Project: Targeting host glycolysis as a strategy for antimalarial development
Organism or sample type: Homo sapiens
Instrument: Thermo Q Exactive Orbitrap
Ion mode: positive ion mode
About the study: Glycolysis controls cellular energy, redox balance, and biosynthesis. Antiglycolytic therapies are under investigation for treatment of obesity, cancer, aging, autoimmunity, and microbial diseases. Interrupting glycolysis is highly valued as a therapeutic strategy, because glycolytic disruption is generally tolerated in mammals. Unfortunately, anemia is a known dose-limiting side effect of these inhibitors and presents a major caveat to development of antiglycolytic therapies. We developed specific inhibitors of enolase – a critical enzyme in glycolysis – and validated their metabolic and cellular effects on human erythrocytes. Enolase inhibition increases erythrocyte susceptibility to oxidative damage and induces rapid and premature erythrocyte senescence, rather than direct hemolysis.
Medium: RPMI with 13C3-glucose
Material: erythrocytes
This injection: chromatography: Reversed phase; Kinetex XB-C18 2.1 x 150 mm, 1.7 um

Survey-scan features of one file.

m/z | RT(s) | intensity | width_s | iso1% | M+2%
300.826 | 6 | 8.1e4 | 8 | - | -
145.938 | 7 | 7.1e4 | 7 | - | -
175.112 | 7 | 6.2e4 | 5 | - | -
306.794 | 7 | 5.7e4 | 7 | - | -
99.014 | 7 | 1.7e5 | 5 | - | -
281.900 | 7 | 6.3e4 | 5 | - | -
171.113 | 7 | 5.3e4 | 6 | - | -
146.118 | 8 | 5.8e4 | 14 | - | -
157.170 | 8 | 5.5e4 | 3 | - | -
311.837 | 9 | 6.9e4 | 11 | - | -
419.315 | 9 | 6.7e4 | 10 | - | -
315.832 | 9 | 6.0e4 | 6 | - | -
159.065 | 9 | 6.5e4 | 5 | - | -
185.092 | 9 | 6.4e4 | 20 | - | -
139.087 | 10 | 6.2e4 | 8 | - | -
308.858 | 10 | 6.2e4 | 6 | - | -
129.055 | 11 | 7.3e4 | 9 | - | -
244.957 | 11 | 6.5e4 | 7 | - | -
192.160 | 12 | 6.0e4 | 9 | - | -
377.263 | 12 | 5.7e4 | 6 | - | -
167.056 | 14 | 7.2e4 | 8 | - | -
119.090 | 14 | 5.9e4 | 11 | - | -
129.055 | 15 | 7.1e4 | 3 | - | -
102.128 | 15 | 6.6e4 | 11 | - | -
219.175 | 15 | 5.2e4 | 5 | - | -
220.118 | 17 | 2.1e5 | 7 | - | -
117.070 | 18 | 6.5e4 | 13 | - | -
111.522 | 19 | 8.6e4 | 13 | - | -
159.965 | 19 | 6.7e4 | 9 | - | -
175.942 | 20 | 8.4e4 | 21 | - | -
355.855 | 20 | 7.3e4 | 6 | - | -
213.941 | 20 | 6.7e4 | 12 | - | -
275.889 | 20 | 1.2e5 | 53 | - | -
100.014 | 20 | 1.1e5 | 6 | - | -
145.938 | 20 | 7.5e4 | 4 | - | -
300.826 | 21 | 1.1e5 | 7 | - | -
231.970 | 21 | 8.9e4 | 15 | - | -
285.842 | 21 | 7.9e4 | 3 | - | -
355.070 | 21 | 7.1e4 | 7 | - | -
150.930 | 21 | 7.0e4 | 15 | - | -
142.991 | 21 | 7.0e4 | 3 | - | -
157.170 | 22 | 6.2e4 | 8 | - | -
145.069 | 22 | 6.2e4 | 3 | - | -
100.013 | 26 | 1.1e5 | 11 | - | -
125.917 | 26 | 9.0e4 | 3 | - | -
140.082 | 26 | 7.4e4 | 25 | - | -
138.066 | 27 | 6.1e4 | 5 | - | -
244.957 | 28 | 8.9e4 | 4 | - | -
129.055 | 28 | 7.2e4 | 6 | - | -
164.948 | 28 | 1.1e5 | 3 | - | -
132.933 | 28 | 8.7e4 | 17 | - | -
188.925 | 28 | 7.7e4 | 5 | - | -
112.121 | 28 | 7.6e4 | 13 | - | -
108.045 | 28 | 7.3e4 | 11 | - | -
131.086 | 28 | 6.8e4 | 6 | - | -
103.956 | 28 | 6.5e4 | 4 | - | -
99.014 | 29 | 3.3e5 | 15 | - | -
180.915 | 29 | 2.3e5 | 7 | - | -
117.006 | 29 | 2.2e5 | 24 | - | -
134.956 | 29 | 1.2e5 | 19 | - | -
177.956 | 29 | 6.9e4 | 5 | - | -
284.834 | 30 | 2.0e5 | 15 | - | -
308.858 | 30 | 1.8e5 | 7 | - | -
223.938 | 30 | 1.6e5 | 35 | - | -
186.928 | 30 | 1.3e5 | 15 | - | -
285.842 | 30 | 1.3e5 | 6 | - | -
164.946 | 30 | 1.2e5 | 41 | - | -
286.831 | 30 | 1.1e5 | 27 | - | -
312.829 | 30 | 9.9e4 | 21 | - | -
162.904 | 30 | 7.1e4 | 3 | - | -
300.826 | 30 | 7.1e4 | 6 | - | -
173.081 | 30 | 7.0e4 | 7 | - | -
132.975 | 30 | 6.6e4 | 4 | - | -
118.050 | 30 | 6.3e4 | 12 | - | -
145.938 | 30 | 8.7e4 | 5 | - | -
97.512 | 34 | 1.7e5 | 39 | - | -
191.956 | 34 | 7.1e4 | 3 | - | -
195.968 | 34 | 8.1e4 | 27 | - | -
88.113 | 35 | 7.5e4 | 10 | - | -
244.957 | 35 | 7.4e4 | 6 | - | -
196.957 | 36 | 2.5e5 | 34 | - | -
125.964 | 36 | 2.3e5 | 42 | - | -
294.863 | 36 | 2.1e5 | 28 | - | -
114.957 | 36 | 1.6e5 | 26 | - | -
295.871 | 36 | 1.4e5 | 12 | - | -
310.855 | 36 | 8.7e4 | 5 | - | -
103.956 | 36 | 8.5e4 | 3 | - | -
177.957 | 36 | 8.5e4 | 25 | - | -
177.906 | 36 | 8.4e4 | 4 | - | -
129.054 | 36 | 8.0e4 | 11 | - | -
113.968 | 36 | 7.5e4 | 5 | - | -
116.948 | 36 | 7.0e4 | 3 | - | -
155.974 | 36 | 3.3e5 | 34 | - | -
150.951 | 36 | 3.1e5 | 35 | - | -
277.860 | 36 | 1.4e5 | 11 | - | -
164.948 | 36 | 1.2e5 | 23 | - | -
231.970 | 36 | 9.2e4 | 5 | - | -
138.957 | 36 | 8.3e4 | 7 | - | -
139.039 | 36 | 8.0e4 | 25 | - | -
154.086 | 36 | 6.8e4 | 11 | - | -
99.014 | 37 | 3.7e5 | 7 | - | -
108.001 | 37 | 1.1e5 | 15 | - | -
100.014 | 38 | 1.7e5 | 13 | - | -
155.994 | 38 | 1.3e5 | 25 | - | -
113.968 | 38 | 1.1e5 | 8 | - | -
318.887 | 38 | 1.1e5 | 5 | - | -
120.965 | 38 | 8.5e4 | 11 | - | -
208.954 | 38 | 8.0e4 | 6 | - | -
119.957 | 38 | 7.8e4 | 4 | - | -
108.045 | 38 | 6.4e4 | 5 | - | -
146.060 | 38 | 8.2e4 | 18 | - | -
124.076 | 40 | 7.7e4 | 15 | - | -
178.058 | 40 | 7.2e4 | 4 | - | -
171.102 | 41 | 1.1e5 | 20 | - | -
245.079 | 41 | 7.4e4 | 9 | - | -
223.944 | 42 | 1.6e5 | 40 | - | -
99.014 | 42 | 3.6e5 | 3 | - | -
109.023 | 42 | 1.5e5 | 26 | - | -
109.020 | 42 | 1.4e5 | 37 | - | -
111.522 | 42 | 9.9e4 | 13 | - | -
78.000 | 43 | 2.5e5 | 28 | - | -
108.959 | 44 | 3.3e5 | 27 | - | -
133.975 | 44 | 3.0e5 | 34 | - | -
129.979 | 44 | 2.3e5 | 34 | - | -
100.014 | 44 | 1.7e5 | 8 | - | -
129.959 | 44 | 1.6e5 | 32 | - | -
160.970 | 44 | 1.4e5 | 26 | - | -
235.026 | 44 | 1.2e5 | 30 | - | -
91.505 | 44 | 1.1e5 | 44 | - | -
318.887 | 44 | 9.5e4 | 3 | - | -
68.994 | 44 | 7.4e4 | 4 | - | -
145.955 | 44 | 3.7e5 | 32 | - | -
114.965 | 44 | 3.5e5 | 27 | - | -
142.959 | 44 | 3.3e5 | 27 | - | -
118.968 | 44 | 3.2e5 | 34 | - | -
99.014 | 44 | 3.1e5 | 5 | - | -
112.967 | 44 | 2.8e5 | 35 | - | -
195.949 | 44 | 2.7e5 | 40 | - | -
97.969 | 44 | 2.5e5 | 13 | - | -
100.933 | 44 | 2.3e5 | 27 | - | -
219.973 | 44 | 2.2e5 | 28 | - | -
158.972 | 44 | 2.1e5 | 34 | - | -
176.985 | 44 | 2.1e5 | 13 | - | -
89.941 | 44 | 1.9e5 | 33 | - | -
98.014 | 44 | 1.9e5 | 34 | - | -
142.991 | 44 | 1.5e5 | 26 | - | -
112.956 | 44 | 1.3e5 | 34 | - | -
193.920 | 44 | 1.3e5 | 17 | - | -
147.969 | 44 | 1.2e5 | 30 | - | -
135.970 | 44 | 1.2e5 | 34 | - | -
111.985 | 44 | 1.2e5 | 40 | - | -
216.936 | 44 | 1.0e5 | 27 | - | -
264.873 | 44 | 1.0e5 | 3 | - | -
231.970 | 44 | 8.7e4 | 4 | - | -
153.139 | 44 | 8.4e4 | 18 | - | -
167.070 | 44 | 8.4e4 | 26 | - | -
143.070 | 44 | 8.2e4 | 10 | - | -
169.990 | 44 | 6.4e4 | 5 | - | -
139.982 | 45 | 3.3e5 | 41 | - | -
266.233 | 45 | 8.4e4 | 28 | - | -
120.024 | 46 | 1.0e5 | 19 | - | -
193.159 | 46 | 7.4e4 | 19 | - | -
238.928 | 46 | 1.5e5 | 32 | - | -
204.967 | 46 | 1.5e5 | 36 | - | -
210.933 | 46 | 1.4e5 | 30 | - | -
166.070 | 46 | 1.0e5 | 33 | - | -
163.060 | 46 | 8.8e4 | 14 | - | -
170.097 | 46 | 8.6e4 | 19 | - | -
168.077 | 46 | 8.4e4 | 3 | - | -
132.115 | 46 | 8.3e4 | 27 | - | -
129.055 | 46 | 7.9e4 | 11 | - | -
181.159 | 46 | 7.3e4 | 3 | - | -
227.201 | 46 | 7.2e4 | 30 | - | -
153.956 | 47 | 3.7e5 | 32 | - | -
215.912 | 47 | 8.2e4 | 18 | - | -
222.113 | 47 | 8.0e4 | 7 | - | -
146.044 | 47 | 7.3e4 | 13 | - | -
73.029 | 47 | 6.5e4 | 8 | - | -
128.082 | 48 | 8.3e4 | 10 | - | -
150.014 | 48 | 7.0e4 | 7 | - | -
108.045 | 48 | 6.4e4 | 10 | - | -
393.286 | 48 | 1.7e5 | 34 | - | -
181.951 | 48 | 1.4e5 | 34 | - | -
188.979 | 48 | 1.2e5 | 32 | - | -
185.989 | 48 | 1.1e5 | 31 | - | -
213.941 | 48 | 1.1e5 | 31 | - | -
236.939 | 48 | 9.8e4 | 24 | - | -
161.060 | 48 | 6.8e4 | 5 | - | -
81.046 | 48 | 6.4e4 | 4 | - | -
164.079 | 48 | 6.3e4 | 4 | - | -
99.014 | 50 | 3.5e5 | 11 | - | -
90.508 | 50 | 2.8e5 | 37 | - | -
110.522 | 50 | 2.4e5 | 6 | - | -
234.957 | 50 | 2.3e5 | 32 | - | -
152.995 | 50 | 2.2e5 | 12 | - | -
158.986 | 50 | 1.6e5 | 34 | - | -
109.023 | 50 | 1.3e5 | 10 | - | -
79.026 | 50 | 1.2e5 | 13 | - | -
227.983 | 50 | 1.2e5 | 39 | - | -
111.522 | 50 | 1.0e5 | 6 | - | -
